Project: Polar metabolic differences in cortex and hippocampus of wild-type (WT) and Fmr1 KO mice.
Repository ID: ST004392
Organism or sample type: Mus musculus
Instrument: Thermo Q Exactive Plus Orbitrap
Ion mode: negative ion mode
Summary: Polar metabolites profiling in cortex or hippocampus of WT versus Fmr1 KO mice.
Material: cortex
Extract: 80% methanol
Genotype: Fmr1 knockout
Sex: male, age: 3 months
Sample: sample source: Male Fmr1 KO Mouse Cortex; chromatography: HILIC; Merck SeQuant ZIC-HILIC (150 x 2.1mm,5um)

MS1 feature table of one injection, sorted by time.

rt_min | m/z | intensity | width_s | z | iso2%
9.10 | 240.112 | 6.1e4 | 8 | - | -
9.10 | 408.011 | 5.5e4 | 21 | - | -
9.10 | 504.123 | 5.3e4 | 14 | - | -
9.10 | 598.037 | 5.1e4 | 10 | - | -
9.10 | 227.165 | 4.5e4 | 4 | - | -
9.10 | 581.125 | 4.3e4 | 24 | - | -
9.10 | 317.030 | 3.5e4 | 13 | - | -
9.11 | 459.032 | 8.8e4 | 14 | - | -
9.11 | 321.984 | 4.4e4 | 13 | - | -
9.11 | 472.062 | 4.2e4 | 13 | - | -
9.13 | 142.050 | 1.6e5 | 14 | - | -
9.13 | 308.099 | 1.5e5 | 4 | - | -
9.13 | 448.043 | 1.0e5 | 21 | - | -
9.13 | 97.149 | 8.2e4 | 9 | - | -
9.13 | 270.968 | 6.6e4 | 14 | - | -
9.13 | 96.008 | 6.3e4 | 43 | - | -
9.13 | 91.039 | 5.7e4 | 33 | - | -
9.13 | 77.968 | 5.5e4 | 34 | - | -
9.13 | 405.044 | 5.2e4 | 7 | - | -
9.13 | 324.980 | 5.0e4 | 4 | - | -
9.13 | 279.233 | 4.0e4 | 67 | - | -
9.13 | 415.103 | 3.5e4 | 13 | - | -
9.13 | 330.575 | 3.4e4 | 6 | - | -
9.13 | 466.001 | 5.9e4 | 23 | 1 | -
9.13 | 520.107 | 5.5e4 | 13 | - | -
9.13 | 581.027 | 4.9e4 | 16 | 1 | -
9.13 | 536.138 | 4.8e4 | 16 | - | -
9.13 | 614.979 | 3.5e4 | 14 | - | -
9.15 | 495.043 | 3.5e5 | 12 | - | -
9.15 | 320.987 | 3.3e5 | 14 | - | -
9.15 | 401.026 | 1.9e5 | 13 | - | -
9.15 | 343.020 | 1.9e5 | 12 | - | -
9.15 | 303.035 | 1.7e5 | 19 | - | -
9.15 | 504.000 | 1.7e5 | 17 | 1 | -
9.15 | 131.034 | 1.6e5 | 61 | - | -
9.15 | 304.044 | 1.5e5 | 13 | 1 | -
9.15 | 580.123 | 1.4e5 | 25 | - | -
9.15 | 621.141 | 1.3e5 | 16 | 1 | -
9.15 | 853.052 | 1.1e5 | 11 | - | -
9.15 | 132.021 | 8.9e4 | 6 | - | -
9.15 | 370.054 | 8.0e4 | 15 | - | -
9.15 | 498.077 | 7.7e4 | 20 | - | -
9.15 | 187.987 | 7.6e4 | 11 | - | -
9.15 | 446.119 | 7.5e4 | 7 | - | -
9.15 | 448.004 | 6.8e4 | 20 | - | -
9.15 | 86.023 | 6.1e4 | 20 | - | -
9.15 | 245.033 | 6.0e4 | 13 | - | -
9.15 | 272.054 | 5.5e4 | 20 | - | -
9.15 | 423.126 | 4.9e4 | 11 | - | -
9.15 | 342.008 | 4.9e4 | 9 | - | -
9.15 | 248.042 | 4.3e4 | 16 | - | -
9.15 | 610.085 | 4.2e4 | 16 | - | -
9.15 | 236.077 | 4.1e4 | 11 | - | -
9.15 | 426.306 | 4.0e4 | 8 | - | -
9.15 | 382.961 | 3.7e4 | 9 | - | -
9.15 | 303.024 | 3.5e4 | 11 | - | -
9.15 | 614.123 | 3.4e4 | 20 | - | -
9.15 | 448.994 | 3.3e4 | 21 | - | -
9.15 | 384.031 | 3.2e4 | 11 | - | -
9.15 | 287.050 | 2.4e5 | 16 | - | -
9.15 | 248.984 | 1.2e5 | 15 | - | -
9.15 | 362.050 | 5.0e4 | 13 | - | -
9.15 | 554.050 | 4.3e4 | 16 | - | -
9.17 | 445.052 | 3.5e5 | 13 | 1 | -
9.17 | 503.058 | 3.3e5 | 13 | 1 | -
9.17 | 186.040 | 2.5e5 | 14 | - | -
9.17 | 429.058 | 2.0e5 | 18 | 1 | -
9.17 | 325.033 | 1.3e5 | 20 | - | -
9.17 | 247.049 | 8.9e4 | 18 | - | -
9.17 | 80.964 | 8.9e4 | 11 | - | -
9.17 | 115.039 | 6.3e4 | 7 | - | -
9.17 | 169.985 | 6.3e4 | 9 | - | -
9.17 | 110.035 | 6.1e4 | 16 | - | -
9.17 | 581.044 | 5.6e4 | 14 | - | -
9.17 | 563.068 | 5.4e4 | 24 | - | -
9.17 | 132.044 | 5.3e4 | 9 | - | -
9.17 | 306.989 | 5.1e4 | 21 | - | -
9.17 | 241.012 | 4.8e4 | 14 | - | -
9.17 | 426.162 | 4.0e4 | 10 | - | -
9.18 | 494.047 | 6.0e4 | 21 | - | -
9.18 | 326.961 | 3.3e4 | 14 | - | -
9.20 | 553.048 | 2.1e5 | 11 | - | -
9.20 | 302.028 | 9.9e4 | 9 | - | -
9.20 | 303.537 | 7.4e4 | 3 | 2 | -
9.20 | 548.150 | 6.5e4 | 13 | - | -
9.20 | 288.053 | 5.0e4 | 9 | - | -
9.20 | 496.047 | 4.6e4 | 14 | - | -
9.20 | 220.178 | 4.3e4 | 10 | - | -
9.20 | 296.086 | 4.0e4 | 11 | - | -
9.20 | 220.146 | 3.9e4 | 8 | - | -
9.20 | 596.021 | 3.5e4 | 10 | - | -
9.20 | 431.036 | 3.5e4 | 6 | - | -
9.20 | 351.015 | 3.5e4 | 10 | - | -
9.20 | 246.017 | 3.4e4 | 20 | - | -
9.20 | 684.052 | 1.1e5 | 15 | 1 | -
9.20 | 489.105 | 5.1e4 | 17 | - | -
9.20 | 499.061 | 4.7e4 | 19 | - | -
9.20 | 313.044 | 4.0e4 | 21 | - | -
9.20 | 659.114 | 3.2e4 | 14 | - | -
9.22 | 341.004 | 2.9e5 | 11 | - | -
9.22 | 210.028 | 2.7e5 | 19 | - | -
9.22 | 401.006 | 1.4e5 | 17 | - | -
9.22 | 230.022 | 1.2e5 | 21 | - | -
9.22 | 173.964 | 1.1e5 | 6 | - | -
9.22 | 290.088 | 9.6e4 | 18 | - | -
9.22 | 173.008 | 9.4e4 | 27 | - | -
9.22 | 449.070 | 8.5e4 | 14 | - | -
9.22 | 416.027 | 8.2e4 | 21 | - | -
9.22 | 400.971 | 5.7e4 | 8 | - | -
9.22 | 202.072 | 5.4e4 | 7 | - | -
9.22 | 137.060 | 5.0e4 | 6 | - | -
9.22 | 428.056 | 4.4e4 | 13 | - | -
9.22 | 326.026 | 4.2e4 | 7 | - | -
9.22 | 249.984 | 3.5e4 | 6 | - | -
9.23 | 268.086 | 3.8e4 | 16 | - | -
9.23 | 555.010 | 3.4e4 | 11 | - | -
9.24 | 174.048 | 2.7e5 | 11 | - | -
9.24 | 547.084 | 2.1e5 | 13 | 1 | -
9.24 | 205.960 | 2.1e5 | 24 | - | -
9.24 | 564.133 | 1.4e5 | 14 | 1 | -
9.24 | 111.019 | 1.3e5 | 19 | - | -
9.24 | 169.993 | 9.1e4 | 22 | - | -
9.24 | 382.550 | 9.0e4 | 14 | - | -
9.24 | 273.023 | 7.7e4 | 15 | - | -
9.24 | 298.070 | 6.8e4 | 21 | - | -
9.24 | 531.050 | 4.9e4 | 17 | - | -
9.24 | 242.067 | 4.5e4 | 19 | - | -
9.24 | 337.056 | 3.4e4 | 17 | - | -
9.24 | 278.034 | 3.2e4 | 20 | - | -
9.25 | 647.065 | 2.2e5 | 14 | - | -
9.25 | 628.057 | 1.1e5 | 15 | - | -
9.25 | 552.994 | 1.1e5 | 10 | - | -
9.25 | 256.094 | 9.1e4 | 21 | - | -
9.25 | 382.996 | 4.4e4 | 14 | - | -
9.25 | 478.984 | 3.6e4 | 11 | - | -
9.25 | 534.983 | 3.2e4 | 7 | - | -
9.27 | 614.144 | 3.1e5 | 21 | - | -
9.27 | 246.968 | 2.3e5 | 14 | - | -
9.27 | 179.988 | 1.2e5 | 233 | - | -
9.27 | 207.955 | 9.1e4 | 17 | - | -
9.27 | 203.067 | 8.3e4 | 17 | - | -
9.27 | 201.016 | 7.4e4 | 14 | - | -
9.27 | 155.107 | 5.0e4 | 6 | - | -
9.27 | 153.091 | 4.9e4 | 27 | - | -
9.27 | 124.039 | 4.6e4 | 17 | - | -
9.27 | 402.992 | 4.5e4 | 10 | - | -
9.29 | 99.007 | 3.6e5 | 13 | - | -
9.29 | 460.086 | 1.5e5 | 16 | 1 | -
9.29 | 398.955 | 1.1e5 | 10 | 1 | -
9.29 | 117.022 | 6.3e4 | 7 | - | -
9.29 | 230.114 | 5.9e4 | 18 | - | -
9.29 | 141.091 | 5.7e4 | 27 | - | -
9.29 | 461.047 | 5.6e4 | 9 | - | -
9.29 | 251.003 | 4.7e4 | 13 | - | -
9.29 | 328.981 | 4.1e4 | 11 | - | -
9.29 | 533.068 | 3.9e4 | 14 | - | -
9.29 | 363.037 | 3.6e4 | 16 | - | -
9.30 | 275.108 | 1.7e5 | 19 | 1 | -
9.30 | 345.023 | 1.3e5 | 19 | 1 | -
9.30 | 444.103 | 9.4e4 | 11 | - | -
9.30 | 280.023 | 7.9e4 | 14 | - | -
9.30 | 648.069 | 5.4e4 | 17 | - | -
9.30 | 618.085 | 3.7e4 | 19 | - | -
9.30 | 598.141 | 3.3e4 | 19 | - | -
9.30 | 481.060 | 3.2e4 | 13 | - | -
9.32 | 190.017 | 3.8e5 | 21 | - | -
9.32 | 344.039 | 2.9e5 | 16 | 1 | 6
9.32 | 103.039 | 2.3e5 | 20 | - | -
9.32 | 228.957 | 1.2e5 | 13 | - | -
9.32 | 324.945 | 1.0e5 | 11 | - | -
9.32 | 615.146 | 8.3e4 | 21 | - | -
9.32 | 261.038 | 6.3e4 | 17 | - | -
9.32 | 380.945 | 4.9e4 | 13 | - | -
9.32 | 317.028 | 4.8e4 | 11 | - | -
9.32 | 628.119 | 4.2e4 | 13 | - | -
9.32 | 294.006 | 3.4e4 | 10 | - | -
9.32 | 280.104 | 2.0e5 | 15 | - | -
9.32 | 295.031 | 4.2e4 | 8 | - | -
9.34 | 96.976 | 1.1e5 | 24 | - | -
9.34 | 171.066 | 6.1e4 | 27 | - | -
9.34 | 74.992 | 5.9e4 | 22 | - | -
9.34 | 515.056 | 4.6e4 | 14 | - | -
9.34 | 671.076 | 6.3e4 | 9 | 1 | -
9.34 | 303.053 | 4.6e4 | 13 | - | -
9.36 | 101.023 | 3.8e5 | 14 | - | -
9.36 | 85.028 | 2.5e5 | 26 | - | -
9.36 | 90.970 | 8.8e4 | 24 | - | -
9.36 | 177.040 | 6.4e4 | 17 | - | -
9.36 | 621.085 | 5.1e4 | 11 | - | -
9.36 | 146.027 | 4.6e4 | 16 | - | -
9.36 | 317.110 | 3.6e4 | 17 | - | -
9.36 | 135.044 | 3.6e4 | 16 | - | -
9.36 | 186.114 | 3.6e4 | 16 | - | -
9.37 | 242.078 | 4.7e4 | 23 | - | -
9.39 | 143.107 | 3.1e5 | 95 | - | -
9.39 | 258.038 | 2.3e5 | 17 | 1 | -
9.39 | 476.075 | 1.8e5 | 17 | 1 | -
9.39 | 158.126 | 1.2e5 | 408 | - | -
9.39 | 171.040 | 9.9e4 | 19 | - | -
9.39 | 464.048 | 8.7e4 | 10 | 1 | -
9.39 | 127.075 | 4.8e4 | 24 | - | -
9.39 | 113.060 | 4.7e4 | 19 | - | -
9.39 | 421.123 | 3.6e4 | 9 | - | -
9.39 | 113.034 | 3.2e4 | 7 | - | -
9.41 | 233.078 | 1.6e5 | 19 | 1 | -
9.41 | 303.013 | 1.2e5 | 11 | - | -
9.41 | 360.016 | 1.2e5 | 12 | - | -
9.41 | 119.022 | 8.7e4 | 21 | - | -
9.41 | 83.012 | 5.2e4 | 22 | - | -
9.41 | 147.035 | 4.9e4 | 13 | - | -
9.41 | 328.969 | 4.1e4 | 14 | - | -
9.42 | 340.997 | 5.1e4 | 8 | - | -
9.44 | 243.027 | 2.8e5 | 22 | - | -
9.44 | 161.993 | 9.5e4 | 14 | - | -
9.44 | 379.028 | 8.6e4 | 12 | - | -
9.44 | 164.115 | 5.1e4 | 10 | - | -
9.44 | 169.097 | 4.8e4 | 17 | - | -
9.44 | 463.114 | 4.5e4 | 23 | - | -
9.44 | 248.957 | 4.4e4 | 7 | - | -
9.44 | 485.102 | 4.3e4 | 17 | - | -
9.44 | 119.034 | 4.2e4 | 12 | - | -
9.44 | 369.022 | 4.1e4 | 13 | - | -
9.44 | 126.055 | 3.9e4 | 12 | - | -
9.44 | 420.964 | 4.9e4 | 12 | - | -
9.44 | 643.118 | 3.5e4 | 26 | 1 | -
9.46 | 361.018 | 3.0e5 | 13 | 1 | -
9.46 | 260.089 | 1.1e5 | 19 | - | -
9.46 | 229.083 | 1.0e5 | 17 | - | -
9.46 | 192.022 | 7.1e4 | 16 | - | -
9.46 | 377.013 | 5.9e4 | 16 | - | -
9.46 | 439.050 | 4.7e4 | 10 | - | -
9.46 | 310.010 | 4.3e4 | 9 | - | -
9.46 | 326.935 | 3.9e4 | 7 | - | -
9.46 | 154.014 | 3.9e4 | 16 | - | -
9.46 | 517.038 | 1.4e5 | 14 | 1 | -
9.46 | 400.990 | 4.8e4 | 13 | - | -
9.48 | 176.027 | 2.9e5 | 4 | - | -
9.48 | 126.002 | 2.0e5 | 6 | - | -
9.48 | 111.008 | 1.6e5 | 27 | - | -
9.48 | 114.055 | 1.6e5 | 99 | - | -
9.48 | 172.957 | 8.1e4 | 19 | - | -
9.48 | 125.010 | 7.2e4 | 4 | - | -
9.48 | 308.099 | 7.0e4 | 6 | - | -
9.48 | 140.018 | 5.4e4 | 6 | - | -
9.48 | 146.081 | 5.3e4 | 7 | - | -
9.48 | 396.115 | 5.3e4 | 18 | - | -
9.48 | 354.027 | 4.2e4 | 3 | - | -
9.48 | 199.097 | 4.1e4 | 16 | - | -
9.48 | 269.091 | 4.0e4 | 23 | - | -
9.48 | 367.052 | 3.7e4 | 4 | - | -
9.48 | 201.113 | 3.7e4 | 17 | - | -
9.48 | 405.044 | 3.6e4 | 6 | - | -
9.48 | 472.054 | 3.5e4 | 14 | - | -
9.48 | 223.046 | 3.4e4 | 14 | - | -
9.48 | 391.032 | 3.3e4 | 6 | - | -
9.49 | 488.059 | 1.9e5 | 15 | 1 | -
9.49 | 257.114 | 7.8e4 | 16 | - | -
9.51 | 421.006 | 1.4e5 | 10 | 1 | -
9.51 | 136.032 | 1.3e5 | 36 | - | -
9.51 | 421.039 | 1.0e5 | 10 | 1 | -
9.51 | 577.060 | 8.9e4 | 13 | 1 | -
9.51 | 108.019 | 5.3e4 | 17 | - | -
9.51 | 140.027 | 5.3e4 | 10 | - | -
9.51 | 325.078 | 5.0e4 | 13 | - | -
9.51 | 429.021 | 4.5e4 | 10 | - | -
9.51 | 437.034 | 4.1e4 | 8 | - | -
9.51 | 425.038 | 3.3e4 | 10 | - | -
9.51 | 388.065 | 5.9e4 | 8 | - | -
9.53 | 266.968 | 3.3e5 | 9 | - | -
9.53 | 459.031 | 1.6e5 | 9 | 1 | -
9.53 | 173.015 | 1.5e5 | 14 | - | -
9.53 | 228.028 | 1.2e5 | 18 | - | -
9.53 | 213.078 | 6.3e4 | 24 | - | -
9.53 | 213.143 | 4.5e4 | 7 | - | -
9.53 | 259.013 | 4.0e4 | 19 | - | -
9.53 | 219.062 | 3.9e4 | 6 | - | -
9.53 | 370.031 | 3.9e4 | 19 | - | -
9.53 | 220.146 | 3.7e4 | 10 | - | -
9.53 | 373.102 | 3.6e4 | 12 | - | -
9.53 | 379.008 | 3.4e4 | 12 | - | -
9.53 | 241.181 | 3.4e4 | 71 | - | -
9.53 | 409.044 | 3.4e4 | 10 | - | -
9.56 | 209.030 | 2.2e5 | 23 | - | -
9.56 | 259.971 | 2.1e5 | 17 | - | -
9.56 | 109.039 | 1.8e5 | 29 | - | -
9.56 | 217.989 | 1.3e5 | 19 | - | -
9.56 | 267.073 | 1.1e5 | 20 | - | -
9.56 | 231.027 | 9.7e4 | 16 | - | -
9.56 | 82.028 | 9.4e4 | 32 | - | -
9.56 | 279.945 | 6.2e4 | 16 | - | -
9.56 | 163.061 | 6.2e4 | 7 | - | -
9.56 | 307.007 | 6.2e4 | 7 | - | -
9.56 | 110.999 | 5.0e4 | 10 | - | -
9.56 | 176.926 | 4.8e4 | 6 | - | -
9.56 | 364.945 | 3.4e4 | 4 | - | -
9.56 | 386.956 | 3.3e4 | 13 | - | -
9.56 | 297.955 | 1.2e5 | 13 | - | -
9.56 | 347.018 | 3.5e4 | 12 | - | -
9.58 | 260.023 | 1.7e5 | 16 | - | -
9.58 | 96.958 | 1.6e5 | 7 | - | -
9.58 | 377.922 | 8.5e4 | 17 | - | -
9.58 | 813.959 | 8.1e4 | 9 | - | -
9.58 | 213.185 | 6.5e4 | 30 | - | -
9.58 | 911.937 | 6.5e4 | 7 | - | -
9.58 | 175.115 | 4.3e4 | 19 | - | -
9.58 | 285.927 | 3.6e4 | 23 | - | -
9.58 | 300.040 | 3.5e4 | 16 | - | -
9.60 | 335.966 | 2.1e5 | 12 | - | -
9.60 | 140.015 | 1.6e5 | 16 | - | -
9.60 | 357.948 | 1.1e5 | 16 | - | -
9.60 | 715.982 | 8.9e4 | 9 | - | -
9.60 | 500.931 | 8.9e4 | 16 | 1 | -
9.60 | 298.024 | 8.4e4 | 13 | 1 | -
9.60 | 327.992 | 7.7e4 | 13 | - | -
9.60 | 112.984 | 6.8e4 | 43 | - | -
9.60 | 618.004 | 5.3e4 | 14 | - | -
9.60 | 276.084 | 5.1e4 | 20 | - | -
9.60 | 303.094 | 4.5e4 | 13 | - | -
9.60 | 202.072 | 4.5e4 | 6 | - | -
9.60 | 480.112 | 4.4e4 | 14 | - | -
9.60 | 192.990 | 4.3e4 | 9 | - | -
9.60 | 455.926 | 3.8e4 | 16 | - | -
9.63 | 141.008 | 1.1e5 | 16 | - | -
9.63 | 308.058 | 9.5e4 | 15 | - | -
9.63 | 78.934 | 7.3e4 | 13 | - | -
9.63 | 140.018 | 4.8e4 | 6 | - | -
9.63 | 672.939 | 1.2e5 | 10 | - | -
9.63 | 686.123 | 6.7e4 | 27 | - | -
9.63 | 476.985 | 5.7e4 | 14 | - | -
9.65 | 194.936 | 1.9e5 | 7 | - | -
9.65 | 176.926 | 1.8e5 | 9 | - | -
9.65 | 433.942 | 1.6e5 | 11 | - | -
9.65 | 78.980 | 1.5e5 | 16 | - | -
9.65 | 574.962 | 1.1e5 | 10 | - | -
9.65 | 138.979 | 1.1e5 | 22 | - | -
9.65 | 78.950 | 8.7e4 | 19 | - | -
9.65 | 359.911 | 8.4e4 | 11 | - | -
9.65 | 201.051 | 7.7e4 | 11 | - | -
9.65 | 79.962 | 6.8e4 | 24 | - | -
9.65 | 479.870 | 6.3e4 | 17 | - | -
9.65 | 229.000 | 3.5e4 | 13 | - | -
9.65 | 261.934 | 3.4e4 | 17 | - | -
9.65 | 382.135 | 3.4e4 | 20 | - | -
9.65 | 455.911 | 3.2e4 | 16 | - | -
9.68 | 96.999 | 1.8e5 | 16 | - | -
9.68 | 176.943 | 1.8e5 | 7 | - | -
9.68 | 350.934 | 8.1e4 | 13 | - | -
9.68 | 135.944 | 7.4e4 | 26 | - | -
9.68 | 314.880 | 6.9e4 | 14 | - | -
9.68 | 152.926 | 6.8e4 | 19 | - | -
9.68 | 177.011 | 5.9e4 | 14 | - | -
9.68 | 246.073 | 5.9e4 | 22 | - | -
9.68 | 195.034 | 4.6e4 | 11 | - | -
9.68 | 308.978 | 3.9e4 | 16 | - | -
9.68 | 296.869 | 3.7e4 | 16 | - | -
9.68 | 163.024 | 3.6e4 | 6 | - | -
9.68 | 457.888 | 3.3e5 | 16 | - | -
9.70 | 531.920 | 1.3e5 | 10 | - | -
9.70 | 398.886 | 1.1e5 | 14 | - | -
9.70 | 555.865 | 7.7e4 | 15 | - | -
9.70 | 288.997 | 7.3e4 | 16 | - | -
9.70 | 156.935 | 7.2e4 | 6 | - | -
9.70 | 294.928 | 6.8e4 | 15 | - | -
9.70 | 437.177 | 6.1e4 | 4 | - | -
9.70 | 629.897 | 5.0e4 | 10 | - | -
9.70 | 406.048 | 3.8e4 | 20 | - | -
9.70 | 241.030 | 3.3e4 | 15 | - | -
9.70 | 234.913 | 4.9e4 | 19 | - | -
9.72 | 221.984 | 2.8e5 | 2 | - | -
9.72 | 114.018 | 2.0e5 | 4 | - | -
9.72 | 133.007 | 1.6e5 | 9 | - | -
9.72 | 444.033 | 1.5e5 | 4 | - | -
9.72 | 156.029 | 1.3e5 | 4 | - | -
9.72 | 216.916 | 6.9e4 | 10 | - | -
9.72 | 175.946 | 5.6e4 | 11 | - | -
9.72 | 540.054 | 5.0e4 | 6 | - | -
9.72 | 237.902 | 4.4e4 | 13 | 1 | -
9.72 | 328.993 | 3.9e4 | 13 | - | -
9.72 | 479.060 | 3.5e4 | 11 | - | -
9.75 | 109.039 | 3.0e5 | 6 | - | -
9.75 | 420.022 | 2.5e5 | 14 | - | -
9.75 | 198.917 | 2.3e5 | 29 | - | -
9.75 | 173.081 | 2.1e5 | 106 | - | -
9.75 | 145.050 | 1.4e5 | 9 | - | -
9.75 | 231.135 | 1.3e5 | 14 | 1 | -
9.75 | 448.911 | 1.3e5 | 11 | - | -
9.75 | 381.084 | 7.1e4 | 14 | - | -
9.75 | 480.982 | 5.3e4 | 20 | - | -
9.75 | 330.879 | 5.2e4 | 23 | - | -
9.75 | 271.228 | 4.9e4 | 73 | - | -
9.75 | 424.966 | 4.9e4 | 16 | - | -
9.75 | 255.913 | 4.7e4 | 13 | - | -
9.75 | 296.895 | 4.1e4 | 14 | - | -
9.75 | 458.889 | 4.0e4 | 11 | - | -
9.75 | 386.836 | 4.0e4 | 4 | - | -
9.75 | 232.893 | 3.7e4 | 6 | - | -
9.75 | 367.065 | 3.7e4 | 16 | - | -
9.75 | 314.906 | 3.8e5 | 20 | - | -
9.75 | 414.868 | 3.3e4 | 14 | - | -
9.77 | 135.017 | 3.8e5 | 7 | - | -
